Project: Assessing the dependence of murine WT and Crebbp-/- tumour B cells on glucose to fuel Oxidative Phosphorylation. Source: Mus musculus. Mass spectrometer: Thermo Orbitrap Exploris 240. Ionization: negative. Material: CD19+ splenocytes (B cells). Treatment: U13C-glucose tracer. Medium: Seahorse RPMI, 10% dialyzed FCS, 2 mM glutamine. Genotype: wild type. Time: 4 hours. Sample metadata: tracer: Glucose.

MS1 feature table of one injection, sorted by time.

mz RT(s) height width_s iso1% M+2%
749.761 911 5.5e5 13 - -
633.294 911 5.0e5 8 73 -
376.907 911 4.9e5 13 - -
356.904 911 4.4e5 13 - -
754.417 911 4.2e5 5 - -
813.735 911 4.0e5 13 - -
686.276 911 3.9e5 11 87 -
416.899 911 3.8e5 13 - -
91.637 911 3.7e5 10 - -
579.824 911 3.5e5 9 - -
760.094 911 3.5e5 9 - -
186.972 911 3.5e5 9 - -
482.871 911 3.2e5 12 - -
124.002 911 3.0e5 18 - -
256.927 911 3.0e5 11 - -
100.218 911 2.9e5 7 - -
727.779 911 2.8e5 6 - -
866.716 911 2.6e5 21 - -
190.955 911 2.5e5 15 - -
752.767 911 2.5e5 17 - -
454.352 911 2.4e5 9 67 -
136.983 911 2.3e5 15 - -
362.891 911 2.1e5 9 - -
719.095 911 2.1e5 19 - -
527.330 911 2.0e5 10 - -
774.749 911 1.9e5 17 - -
187.955 911 1.8e5 13 - -
817.732 911 1.8e5 7 - -
750.262 911 1.6e5 9 - -
795.415 911 1.6e5 9 - -
789.779 911 1.5e5 11 - -
323.905 911 1.4e5 9 - -
84.991 911 1.2e5 14 - -
165.973 911 1.2e5 14 - -
674.780 911 1.2e5 6 - -
697.281 911 1.0e5 9 - -
306.922 911 1.0e5 10 - -
70.311 911 9.9e4 12 - -
373.885 911 9.3e4 13 - -
389.877 912 6.1e5 9 - -
